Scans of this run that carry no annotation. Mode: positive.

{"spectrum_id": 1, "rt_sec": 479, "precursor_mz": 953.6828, "mz": [673.307, 735.384, 951.558, 951.645, 953.681], "int": [1, 1, 1, 1, 100]}

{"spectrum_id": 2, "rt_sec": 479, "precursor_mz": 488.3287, "mz": [133.060, 173.110, 207.143, 209.063, 289.152, 411.357, 412.357, 447.282, 449.264, 453.216, 468.364, 469.403, 485.349, 486.313, 486.425, 486.504, 488.328], "int": [3, 2, 3, 2, 2, 16, 6, 6, 2, 2, 2, 3, 3, 5, 6, 11, 100]}

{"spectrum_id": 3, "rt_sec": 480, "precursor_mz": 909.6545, "mz": [133.060, 549.351, 555.238, 571.266, 581.219, 631.252, 632.258, 906.463, 907.583, 907.653, 909.655], "int": [1, 1, 1, 1, 1, 3, 1, 1, 1, 1, 100]}

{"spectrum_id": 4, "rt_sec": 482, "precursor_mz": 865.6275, "mz": [133.060, 284.284, 360.309, 413.263, 447.418, 508.509, 509.516, 526.519, 527.515, 549.355, 637.485, 862.167, 862.526, 862.662, 863.165, 863.533, 863.617, 865.628], "int": [1, 1, 1, 1, 1, 1, 1, 2, 1, 1, 1, 2, 1, 1, 2, 1, 1, 100]}

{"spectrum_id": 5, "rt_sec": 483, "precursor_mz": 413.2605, "mz": [105.042, 107.059, 119.061, 129.047, 144.060, 159.095, 161.111, 170.985, 173.114, 187.129, 188.997, 199.131, 241.178, 255.193, 301.130, 302.133, 395.362, 413.259], "int": [7, 5, 7, 4, 4, 11, 4, 11, 8, 5, 24, 9, 7, 4, 47, 8, 19, 100]}

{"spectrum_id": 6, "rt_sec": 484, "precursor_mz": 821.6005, "mz": [184.054, 261.211, 313.260, 413.264, 429.839, 431.838, 549.356, 592.500, 818.592, 819.570, 819.707, 821.599], "int": [2, 1, 1, 1, 1, 1, 1, 1, 1, 1, 1, 100]}

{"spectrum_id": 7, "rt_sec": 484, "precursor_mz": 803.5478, "mz": [104.081, 109.073, 133.061, 184.056, 189.000, 301.128, 302.131, 413.260, 414.265, 415.268, 535.273, 536.279, 549.353, 800.413, 800.602, 801.418, 801.540, 801.610], "int": [4, 3, 3, 5, 3, 15, 3, 100, 41, 2, 3, 2, 2, 8, 19, 3, 11, 12]}

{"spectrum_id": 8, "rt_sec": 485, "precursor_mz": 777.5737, "mz": [184.055, 313.268, 355.063, 359.021, 429.088, 549.353, 774.591, 775.530, 775.655, 777.573], "int": [1, 1, 2, 1, 1, 1, 1, 1, 1, 100]}

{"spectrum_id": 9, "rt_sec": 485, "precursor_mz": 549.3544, "mz": [105.043, 142.916, 144.915, 160.928, 435.253, 447.214, 521.285, 522.244, 522.302, 546.403, 546.503, 547.404, 547.504, 549.354], "int": [4, 56, 2, 3, 3, 1, 3, 1, 2, 3, 41, 1, 18, 100]}

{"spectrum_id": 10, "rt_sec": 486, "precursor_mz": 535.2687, "mz": [142.916, 262.239, 282.268, 284.998, 355.057, 433.204, 435.248, 447.213, 448.216, 461.228, 463.282, 468.451, 506.226, 507.271, 508.276, 532.489, 533.262, 535.268], "int": [2, 2, 3, 2, 3, 2, 6, 3, 2, 2, 2, 2, 3, 8, 4, 4, 2, 100]}

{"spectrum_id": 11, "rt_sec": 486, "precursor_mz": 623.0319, "mz": [289.932, 290.914, 291.928, 331.944, 351.952, 353.948, 393.964, 395.961, 413.972, 415.966, 455.982, 457.980, 475.991, 477.985, 540.004, 541.005, 558.015, 623.032], "int": [7, 4, 4, 10, 7, 4, 19, 4, 12, 11, 17, 5, 20, 31, 81, 8, 27, 100]}

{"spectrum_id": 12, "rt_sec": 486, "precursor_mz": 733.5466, "mz": [395.352, 474.374, 549.356, 652.451, 653.460, 730.489, 730.595, 733.546], "int": [1, 1, 1, 1, 1, 1, 1, 100]}

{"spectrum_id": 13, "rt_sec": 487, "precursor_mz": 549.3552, "mz": [93.042, 105.043, 142.916, 285.000, 298.263, 300.276, 355.066, 442.440, 461.223, 480.456, 521.292, 522.250, 533.254, 546.406, 546.501, 547.345, 547.502, 549.354], "int": [1, 4, 44, 2, 2, 2, 2, 2, 2, 3, 3, 2, 2, 3, 56, 3, 34, 100]}

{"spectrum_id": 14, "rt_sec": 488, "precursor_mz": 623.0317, "mz": [289.930, 331.944, 351.949, 393.964, 413.971, 415.966, 455.982, 457.979, 475.989, 477.985, 540.003, 541.008, 558.014, 559.019, 621.435, 623.032], "int": [6, 10, 5, 18, 13, 11, 16, 5, 18, 29, 86, 9, 30, 4, 4, 100]}

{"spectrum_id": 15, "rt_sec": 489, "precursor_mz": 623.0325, "mz": [269.923, 289.931, 290.916, 331.944, 351.952, 353.949, 393.965, 413.971, 415.965, 455.982, 457.980, 475.991, 477.986, 540.004, 541.005, 558.014, 623.032], "int": [4, 4, 4, 10, 8, 5, 16, 13, 11, 17, 6, 18, 30, 87, 11, 27, 100]}

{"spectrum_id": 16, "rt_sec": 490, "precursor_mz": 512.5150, "mz": [142.916, 144.912, 256.247, 283.248, 440.422, 442.436, 443.439, 444.446, 509.312, 509.345, 509.494, 510.329, 510.499, 512.515], "int": [5, 1, 1, 1, 1, 6, 2, 1, 1, 1, 1, 1, 9, 100]}

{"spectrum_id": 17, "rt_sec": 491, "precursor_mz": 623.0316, "mz": [287.937, 289.932, 331.945, 333.939, 351.952, 393.963, 413.970, 415.967, 455.981, 457.977, 475.989, 477.985, 478.982, 540.004, 541.007, 558.015, 623.032], "int": [4, 4, 8, 4, 7, 14, 9, 12, 16, 4, 17, 29, 4, 83, 8, 25, 100]}

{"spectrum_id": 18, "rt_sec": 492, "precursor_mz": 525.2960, "mz": [142.916, 144.913, 160.927, 282.267, 452.482, 522.497, 522.593], "int": [100, 5, 4, 3, 3, 3, 2]}

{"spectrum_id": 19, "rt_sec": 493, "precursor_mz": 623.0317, "mz": [269.925, 289.931, 290.916, 291.928, 331.945, 351.951, 393.964, 413.971, 415.967, 455.982, 457.977, 475.990, 477.985, 478.983, 540.004, 541.006, 558.015, 623.032], "int": [5, 7, 4, 4, 12, 8, 19, 14, 12, 19, 6, 19, 34, 4, 94, 9, 28, 100]}

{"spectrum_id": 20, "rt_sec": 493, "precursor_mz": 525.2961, "mz": [142.916, 144.916, 160.929, 452.477, 456.451, 523.500], "int": [100, 2, 4, 3, 2, 2]}

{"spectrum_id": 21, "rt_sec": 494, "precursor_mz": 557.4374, "mz": [91.028, 103.027, 105.043, 107.022, 119.061, 123.056, 137.072, 142.916, 149.040, 150.043, 165.069, 231.123, 355.063, 554.462, 555.345, 555.421, 555.463, 557.437], "int": [4, 2, 4, 2, 3, 10, 4, 5, 7, 3, 2, 3, 2, 4, 13, 8, 2, 100]}

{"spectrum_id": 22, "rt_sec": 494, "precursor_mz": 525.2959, "mz": [142.916, 144.914, 147.095, 160.929, 452.476, 522.494, 523.392, 523.499], "int": [100, 4, 3, 5, 3, 4, 3, 3]}

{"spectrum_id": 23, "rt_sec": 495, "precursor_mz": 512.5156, "mz": [105.043, 142.916, 145.079, 229.069, 246.135, 254.237, 256.248, 283.249, 284.253, 442.433, 443.444, 444.449, 464.382, 509.360, 510.387, 510.446, 510.501, 512.515], "int": [1, 2, 1, 1, 1, 1, 1, 1, 1, 4, 1, 1, 1, 1, 1, 1, 12, 100]}

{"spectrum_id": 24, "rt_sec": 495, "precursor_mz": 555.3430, "mz": [91.026, 107.023, 109.040, 121.041, 123.056, 131.062, 137.071, 143.062, 149.038, 157.078, 165.070, 166.077, 231.123, 253.105, 552.456, 552.544, 553.454, 555.341], "int": [9, 11, 9, 23, 48, 11, 20, 9, 29, 12, 23, 10, 9, 8, 16, 16, 7, 100]}

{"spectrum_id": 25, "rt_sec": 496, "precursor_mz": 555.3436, "mz": [91.026, 105.042, 107.022, 109.038, 119.060, 121.041, 123.055, 129.046, 137.074, 149.037, 165.071, 223.050, 299.049, 552.459, 552.546, 553.448, 553.561, 555.341], "int": [15, 23, 12, 22, 16, 31, 52, 27, 19, 41, 25, 14, 17, 19, 20, 14, 19, 100]}

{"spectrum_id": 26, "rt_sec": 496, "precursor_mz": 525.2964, "mz": [105.042, 119.061, 142.916, 144.913, 258.206, 300.278, 452.480, 522.503, 522.589], "int": [4, 3, 100, 5, 2, 3, 2, 2, 3]}

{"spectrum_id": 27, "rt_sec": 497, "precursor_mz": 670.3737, "mz": [142.916, 283.191, 284.194, 284.997, 418.989, 533.240, 550.421, 551.425, 552.420, 575.291, 591.458, 592.462, 622.024, 635.318, 636.319, 667.340, 668.344, 670.374], "int": [30, 8, 2, 2, 2, 2, 43, 13, 3, 6, 12, 4, 2, 4, 2, 5, 2, 100]}

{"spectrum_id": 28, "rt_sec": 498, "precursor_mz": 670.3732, "mz": [142.916, 283.192, 510.429, 528.440, 533.247, 550.422, 551.426, 574.290, 575.289, 591.458, 592.463, 603.290, 622.025, 635.315, 636.313, 667.345, 668.339, 670.374], "int": [31, 12, 2, 3, 2, 48, 18, 4, 9, 12, 4, 2, 3, 14, 3, 7, 3, 100]}

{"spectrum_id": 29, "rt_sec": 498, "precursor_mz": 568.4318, "mz": [105.043, 119.059, 133.040, 133.076, 135.093, 142.916, 145.079, 159.096, 177.070, 209.116, 211.129, 342.197, 503.248, 535.272, 565.552, 566.473, 566.564, 568.434], "int": [8, 5, 9, 5, 3, 71, 5, 5, 4, 4, 4, 4, 4, 6, 14, 9, 12, 100]}

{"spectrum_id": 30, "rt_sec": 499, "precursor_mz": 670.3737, "mz": [142.916, 149.022, 167.033, 225.026, 239.080, 283.192, 284.997, 299.051, 341.010, 355.061, 359.020, 360.022, 361.018, 429.084, 430.084, 550.421, 551.424, 670.373], "int": [33, 12, 8, 14, 13, 11, 11, 9, 18, 19, 51, 16, 12, 10, 7, 46, 17, 100]}

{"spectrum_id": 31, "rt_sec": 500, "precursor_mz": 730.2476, "mz": [223.050, 284.997, 299.052, 300.279, 355.063, 356.061, 357.060, 359.019, 371.094, 429.082, 467.099, 538.520, 539.521, 556.522, 670.375, 671.376, 727.508, 728.509], "int": [33, 23, 37, 21, 100, 28, 33, 55, 36, 31, 24, 91, 29, 27, 91, 32, 24, 23]}

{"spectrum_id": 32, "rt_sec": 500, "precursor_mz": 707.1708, "mz": [223.048, 224.048, 225.042, 284.997, 286.996, 299.052, 300.051, 301.048, 355.062, 356.062, 357.060, 358.061, 359.021, 360.022, 361.018, 373.092, 431.082, 707.171], "int": [3, 1, 2, 2, 1, 3, 2, 2, 5, 4, 7, 2, 2, 2, 3, 2, 2, 100]}

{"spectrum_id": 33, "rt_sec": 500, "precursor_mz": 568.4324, "mz": [121.079, 131.058, 137.073, 142.916, 143.065, 159.097, 195.096, 217.145, 250.235, 282.267, 310.303, 565.275, 565.351, 565.551, 566.350, 566.470, 566.566, 568.433], "int": [3, 2, 3, 25, 4, 3, 4, 3, 4, 9, 6, 3, 8, 13, 6, 11, 15, 100]}

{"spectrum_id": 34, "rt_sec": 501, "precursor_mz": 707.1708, "mz": [223.048, 225.037, 284.999, 285.998, 286.996, 299.052, 300.051, 301.049, 355.061, 356.062, 357.060, 358.060, 359.021, 360.021, 361.019, 373.091, 431.082, 707.171], "int": [3, 1, 2, 1, 1, 3, 2, 2, 4, 4, 6, 2, 2, 1, 2, 2, 2, 100]}

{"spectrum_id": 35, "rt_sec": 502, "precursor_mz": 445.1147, "mz": [73.016, 147.043, 149.023, 150.024, 167.035, 207.015, 223.048, 225.027, 226.028, 299.050, 324.977, 341.009, 342.009, 342.990, 343.991, 359.020, 360.020, 361.018], "int": [26, 26, 59, 9, 49, 16, 9, 56, 12, 10, 20, 49, 17, 25, 9, 100, 32, 21]}

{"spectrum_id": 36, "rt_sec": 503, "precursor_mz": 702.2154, "mz": [223.048, 224.049, 225.028, 266.986, 281.039, 284.998, 297.071, 299.051, 300.051, 341.009, 355.061, 356.062, 357.060, 359.020, 360.021, 371.093, 429.083, 430.084], "int": [40, 8, 17, 11, 17, 28, 9, 43, 11, 18, 100, 34, 19, 40, 13, 23, 21, 9]}

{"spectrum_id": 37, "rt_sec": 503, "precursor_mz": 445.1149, "mz": [73.016, 91.029, 147.043, 149.023, 150.025, 167.035, 168.036, 207.015, 225.027, 226.026, 299.049, 324.976, 341.009, 342.009, 342.991, 359.020, 360.020, 361.019], "int": [27, 10, 28, 65, 10, 58, 10, 15, 63, 9, 12, 23, 45, 18, 26, 100, 35, 20]}

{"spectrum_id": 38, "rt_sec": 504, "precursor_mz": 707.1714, "mz": [223.048, 224.049, 225.042, 284.998, 286.995, 299.052, 300.051, 301.049, 355.062, 356.062, 357.059, 358.060, 359.021, 360.020, 361.019, 373.091, 431.081, 707.171], "int": [3, 1, 2, 2, 2, 3, 2, 3, 5, 4, 6, 2, 2, 2, 3, 2, 2, 100]}

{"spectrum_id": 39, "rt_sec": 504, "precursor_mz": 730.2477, "mz": [223.047, 225.026, 239.079, 284.998, 299.051, 341.010, 355.063, 356.061, 357.061, 359.021, 360.019, 361.015, 371.096, 429.082, 430.087, 467.099, 541.120, 670.375], "int": [51, 25, 20, 29, 44, 25, 100, 34, 38, 73, 34, 29, 40, 30, 37, 45, 31, 25]}

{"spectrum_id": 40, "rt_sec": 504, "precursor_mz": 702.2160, "mz": [223.048, 224.049, 225.028, 266.986, 281.039, 284.998, 297.070, 299.051, 300.052, 341.008, 355.061, 356.062, 357.060, 359.020, 360.021, 371.093, 429.082, 430.083], "int": [39, 9, 16, 9, 16, 27, 9, 44, 12, 16, 100, 34, 18, 41, 12, 22, 24, 9]}

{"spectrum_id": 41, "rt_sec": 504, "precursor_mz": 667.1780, "mz": [73.016, 142.916, 149.024, 167.035, 221.068, 225.027, 239.080, 284.998, 299.050, 341.009, 342.010, 355.061, 356.061, 359.020, 360.021, 361.019, 429.083, 550.422], "int": [11, 12, 22, 20, 15, 24, 29, 22, 22, 42, 15, 30, 11, 100, 35, 19, 29, 13]}

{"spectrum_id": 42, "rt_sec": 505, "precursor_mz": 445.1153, "mz": [73.016, 147.044, 149.023, 167.035, 168.034, 207.013, 223.049, 225.026, 226.028, 324.976, 341.008, 342.012, 342.994, 344.979, 359.018, 360.020, 361.017, 443.329], "int": [39, 22, 57, 40, 12, 15, 10, 46, 18, 26, 25, 26, 27, 8, 100, 28, 27, 19]}

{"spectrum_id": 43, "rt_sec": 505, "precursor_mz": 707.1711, "mz": [142.916, 223.048, 225.032, 284.997, 285.997, 299.051, 300.051, 301.048, 355.062, 356.063, 357.060, 358.061, 359.020, 360.022, 361.019, 373.091, 431.083, 707.170], "int": [2, 4, 2, 2, 2, 3, 2, 2, 6, 5, 9, 2, 3, 2, 3, 2, 2, 100]}

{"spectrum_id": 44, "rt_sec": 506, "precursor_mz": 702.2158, "mz": [167.035, 223.048, 225.027, 266.985, 281.038, 284.998, 297.071, 299.050, 300.050, 341.008, 355.061, 356.063, 357.059, 359.020, 360.022, 371.093, 429.082, 430.084], "int": [9, 41, 17, 10, 15, 26, 10, 47, 13, 14, 100, 34, 20, 40, 13, 26, 26, 11]}

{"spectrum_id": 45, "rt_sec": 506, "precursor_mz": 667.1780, "mz": [73.016, 142.915, 149.023, 167.036, 225.027, 239.080, 284.999, 299.050, 341.009, 342.010, 355.063, 356.060, 359.020, 360.021, 361.019, 429.082, 430.087, 550.424], "int": [13, 9, 15, 15, 26, 25, 16, 17, 36, 9, 22, 10, 100, 25, 12, 22, 10, 14]}

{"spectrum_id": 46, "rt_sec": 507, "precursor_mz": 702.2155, "mz": [223.048, 225.027, 266.987, 281.038, 284.998, 297.072, 299.050, 300.052, 341.010, 355.062, 356.062, 357.060, 359.020, 360.020, 361.016, 371.093, 429.083, 430.084], "int": [41, 18, 10, 11, 31, 11, 50, 14, 18, 100, 36, 20, 45, 19, 11, 27, 24, 10]}

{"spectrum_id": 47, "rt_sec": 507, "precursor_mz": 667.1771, "mz": [142.915, 149.022, 167.036, 225.028, 239.080, 285.000, 299.052, 341.009, 342.007, 355.061, 356.066, 359.020, 360.021, 361.020, 429.082, 550.422, 622.027, 665.331], "int": [12, 21, 19, 19, 29, 21, 11, 35, 14, 32, 13, 100, 30, 19, 20, 11, 12, 9]}

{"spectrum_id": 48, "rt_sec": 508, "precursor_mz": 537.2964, "mz": [142.916, 282.269, 434.240, 435.251, 447.209, 468.445, 507.274, 508.279, 534.500, 535.268, 535.504], "int": [31, 6, 2, 3, 3, 5, 8, 2, 7, 100, 5]}

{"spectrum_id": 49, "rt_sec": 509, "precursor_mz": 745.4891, "mz": [142.916, 164.898, 184.052, 299.049, 313.264, 380.308, 381.310, 460.391, 489.243, 497.305, 498.308, 577.324, 742.325, 742.502, 742.558, 743.528, 743.630, 745.490], "int": [8, 4, 9, 4, 4, 14, 4, 3, 9, 26, 6, 4, 4, 6, 5, 9, 33, 100]}

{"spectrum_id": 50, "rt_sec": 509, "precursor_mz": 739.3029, "mz": [135.057, 153.069, 211.095, 229.107, 293.103, 353.128, 375.030, 433.055, 435.054, 597.354, 657.376, 658.376, 677.279, 678.286, 679.281, 680.283, 737.304, 739.302], "int": [30, 8, 29, 32, 24, 33, 9, 14, 9, 21, 16, 10, 21, 9, 17, 10, 100, 94]}

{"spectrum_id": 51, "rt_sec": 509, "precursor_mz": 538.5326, "mz": [109.073, 142.916, 282.266, 355.063, 356.059, 435.249, 447.218, 448.214, 461.232, 468.454, 469.454, 507.269, 508.273, 535.267, 535.504, 536.271, 536.517, 538.533], "int": [1, 20, 4, 1, 1, 4, 2, 1, 1, 3, 3, 4, 3, 25, 2, 20, 16, 100]}

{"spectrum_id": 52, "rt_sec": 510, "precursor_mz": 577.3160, "mz": [142.917, 435.251, 447.212, 461.227, 506.229, 507.273, 508.273, 534.259, 535.268, 536.271, 537.273, 549.318, 574.533, 575.537, 577.316], "int": [5, 2, 1, 2, 1, 7, 3, 2, 61, 26, 5, 3, 6, 3, 100]}

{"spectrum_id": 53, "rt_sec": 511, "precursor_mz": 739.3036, "mz": [107.059, 109.040, 135.057, 155.064, 211.096, 212.100, 229.106, 293.103, 311.114, 353.129, 371.139, 597.355, 598.361, 634.414, 657.377, 737.303, 737.512, 739.302], "int": [28, 23, 39, 15, 45, 18, 32, 17, 19, 21, 18, 31, 18, 17, 36, 100, 18, 99]}

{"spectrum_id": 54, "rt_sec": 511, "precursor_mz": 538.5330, "mz": [105.043, 142.916, 282.267, 355.059, 435.247, 436.252, 447.213, 448.211, 468.453, 469.450, 506.227, 507.276, 508.276, 535.270, 535.503, 536.271, 536.518, 538.532], "int": [1, 13, 6, 2, 2, 1, 1, 1, 5, 1, 1, 3, 2, 27, 2, 19, 14, 100]}

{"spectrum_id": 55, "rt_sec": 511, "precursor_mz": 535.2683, "mz": [142.916, 262.239, 282.268, 355.066, 434.241, 435.244, 447.212, 448.211, 461.240, 466.431, 468.452, 506.227, 507.272, 508.272, 532.484, 533.248, 533.484, 535.268], "int": [15, 2, 4, 3, 2, 5, 4, 2, 2, 2, 5, 3, 8, 3, 6, 2, 2, 100]}

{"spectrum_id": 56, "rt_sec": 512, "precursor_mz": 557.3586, "mz": [91.027, 95.057, 105.043, 107.023, 109.038, 121.039, 123.056, 124.059, 129.045, 131.062, 137.072, 143.062, 147.058, 149.038, 165.070, 166.074, 231.121, 557.358], "int": [6, 5, 10, 14, 6, 16, 48, 6, 8, 7, 9, 9, 7, 32, 29, 5, 12, 100]}

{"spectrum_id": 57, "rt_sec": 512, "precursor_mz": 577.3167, "mz": [129.046, 142.916, 149.039, 172.097, 318.210, 355.066, 507.268, 534.265, 535.269, 536.274, 537.274, 574.387, 574.531, 575.303, 575.367, 575.415, 575.537, 577.318], "int": [5, 99, 9, 6, 6, 5, 6, 5, 60, 25, 13, 10, 100, 7, 28, 22, 43, 98]}

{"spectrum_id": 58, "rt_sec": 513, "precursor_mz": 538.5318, "mz": [123.055, 142.916, 282.268, 284.996, 355.057, 435.250, 447.213, 448.213, 461.224, 466.434, 468.454, 507.270, 508.268, 535.266, 535.502, 536.272, 536.516, 538.532], "int": [1, 11, 3, 1, 2, 2, 3, 1, 1, 1, 3, 3, 3, 25, 2, 16, 14, 100]}

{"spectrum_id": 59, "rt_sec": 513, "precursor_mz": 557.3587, "mz": [91.026, 95.058, 105.043, 107.023, 109.038, 119.061, 121.039, 123.056, 129.045, 131.062, 137.073, 143.062, 147.058, 149.038, 165.071, 166.076, 231.122, 557.359], "int": [7, 7, 10, 14, 7, 7, 18, 51, 9, 7, 16, 6, 8, 37, 34, 8, 13, 100]}

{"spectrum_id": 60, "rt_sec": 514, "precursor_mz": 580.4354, "mz": [123.057, 135.093, 142.916, 144.914, 147.096, 149.038, 165.071, 231.121, 535.268, 536.274, 537.290, 539.305, 577.316, 577.413, 577.470, 578.320, 578.469, 578.563], "int": [10, 8, 100, 8, 8, 9, 8, 8, 36, 23, 10, 11, 45, 11, 8, 45, 13, 9]}

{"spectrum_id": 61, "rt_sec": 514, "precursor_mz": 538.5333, "mz": [123.056, 142.916, 223.051, 282.268, 284.997, 299.296, 355.063, 435.247, 447.210, 468.453, 469.449, 507.278, 508.280, 535.269, 535.501, 536.271, 536.517, 538.532], "int": [2, 11, 1, 3, 1, 1, 1, 2, 2, 3, 1, 3, 3, 24, 1, 16, 11, 100]}

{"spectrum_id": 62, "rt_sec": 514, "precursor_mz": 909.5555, "mz": [164.901, 537.223, 538.225, 555.235, 556.239, 581.215, 582.212, 587.262, 599.224, 613.248, 614.248, 631.254, 632.259, 633.261, 906.568, 907.466, 907.643, 909.556], "int": [3, 5, 3, 8, 3, 19, 5, 5, 5, 7, 3, 100, 38, 8, 2, 7, 2, 91]}

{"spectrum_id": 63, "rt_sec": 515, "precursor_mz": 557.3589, "mz": [105.043, 107.023, 109.038, 121.040, 123.056, 129.045, 133.077, 137.073, 145.080, 149.038, 157.080, 165.071, 171.097, 231.121, 253.102, 554.469, 555.472, 557.357], "int": [11, 17, 8, 30, 44, 9, 8, 10, 8, 35, 8, 21, 9, 13, 8, 17, 9, 100]}

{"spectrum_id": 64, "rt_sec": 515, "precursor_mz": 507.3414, "mz": [95.056, 105.044, 107.022, 117.044, 119.059, 121.039, 123.056, 129.047, 133.041, 137.072, 147.057, 149.037, 150.041, 157.080, 165.070, 166.075, 231.124, 507.341], "int": [5, 4, 13, 7, 6, 11, 40, 5, 5, 13, 6, 27, 5, 7, 23, 6, 13, 100]}

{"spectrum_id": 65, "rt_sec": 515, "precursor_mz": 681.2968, "mz": [105.043, 142.915, 164.898, 225.026, 264.834, 295.120, 296.121, 327.222, 359.021, 375.049, 376.052, 377.045, 564.432, 599.370, 678.479, 679.297, 679.464, 681.295], "int": [8, 15, 8, 8, 8, 69, 14, 13, 18, 13, 8, 23, 9, 18, 23, 100, 18, 99]}

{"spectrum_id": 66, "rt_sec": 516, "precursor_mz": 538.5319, "mz": [142.917, 253.031, 282.266, 284.997, 309.094, 435.253, 447.215, 448.219, 468.454, 469.459, 499.272, 507.272, 508.274, 535.269, 535.508, 536.272, 536.516, 538.533], "int": [17, 1, 3, 1, 1, 1, 2, 1, 3, 1, 3, 4, 2, 23, 3, 18, 12, 100]}

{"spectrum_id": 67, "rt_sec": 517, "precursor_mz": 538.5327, "mz": [142.916, 253.028, 282.266, 309.093, 365.157, 421.226, 435.249, 447.208, 468.451, 499.270, 500.275, 506.224, 507.274, 535.268, 535.504, 536.272, 536.516, 538.533], "int": [20, 2, 2, 4, 5, 2, 2, 2, 2, 8, 3, 2, 3, 20, 3, 15, 10, 100]}

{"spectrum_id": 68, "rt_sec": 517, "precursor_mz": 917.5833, "mz": [507.343, 551.263, 552.269, 553.273, 579.267, 621.269, 622.267, 623.261, 625.219, 638.277, 639.281, 640.284, 641.286, 830.569, 899.575, 900.571, 915.603, 917.582], "int": [7, 100, 55, 12, 6, 23, 7, 6, 13, 10, 59, 28, 6, 9, 7, 7, 7, 69]}

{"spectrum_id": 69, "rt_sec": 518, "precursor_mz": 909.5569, "mz": [537.222, 555.233, 556.238, 572.238, 581.218, 582.219, 583.227, 587.262, 599.235, 600.225, 613.245, 614.241, 631.254, 632.256, 633.260, 685.482, 907.464, 909.554], "int": [4, 7, 3, 3, 18, 7, 2, 5, 5, 2, 5, 3, 100, 40, 9, 6, 4, 81]}

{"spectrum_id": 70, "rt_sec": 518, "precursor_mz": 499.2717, "mz": [107.059, 109.077, 182.137, 428.419, 430.434, 496.488, 497.374, 499.271], "int": [3, 3, 3, 5, 6, 6, 7, 100]}

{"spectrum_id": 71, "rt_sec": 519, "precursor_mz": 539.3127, "mz": [142.916, 144.913, 253.031, 282.265, 309.094, 355.059, 365.159, 366.166, 421.224, 468.449, 469.457, 499.270, 500.278, 508.283, 536.270, 536.515, 537.274, 537.521], "int": [100, 5, 13, 7, 10, 3, 19, 4, 4, 11, 3, 35, 10, 3, 27, 18, 8, 12]}

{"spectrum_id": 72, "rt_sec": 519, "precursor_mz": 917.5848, "mz": [551.265, 552.269, 553.270, 579.267, 607.252, 621.268, 622.275, 625.223, 638.282, 639.280, 640.284, 641.285, 830.573, 831.572, 886.566, 899.577, 915.603, 917.582], "int": [100, 68, 15, 5, 8, 20, 9, 13, 9, 69, 28, 6, 10, 5, 5, 6, 6, 88]}

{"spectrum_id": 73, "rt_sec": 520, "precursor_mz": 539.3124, "mz": [142.916, 144.913, 160.928, 223.048, 253.029, 282.266, 285.001, 299.054, 309.092, 365.161, 366.163, 468.452, 499.271, 500.272, 536.270, 536.515, 537.272, 537.521], "int": [100, 5, 3, 3, 3, 10, 4, 3, 3, 5, 2, 12, 9, 3, 18, 11, 8, 11]}

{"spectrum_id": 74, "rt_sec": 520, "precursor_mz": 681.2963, "mz": [105.044, 109.039, 133.041, 142.918, 143.063, 147.057, 148.066, 164.900, 165.071, 213.111, 231.122, 264.830, 313.131, 355.062, 564.440, 599.368, 679.297, 681.295], "int": [52, 30, 36, 57, 30, 27, 39, 38, 31, 63, 28, 42, 40, 31, 48, 72, 79, 100]}

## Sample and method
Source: Cyanobacteria
Instrument: maXis
Preparation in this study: Extracts and SPE fractions; UltiMate 3000 UPLC, Kinetex 1.7 um C18 column (50x2.1 mm), maXis Impact HD Q-TOF with ESI, Bruker.
Method: C18 reversed phase, ESI, maXis Q-TOF
Study: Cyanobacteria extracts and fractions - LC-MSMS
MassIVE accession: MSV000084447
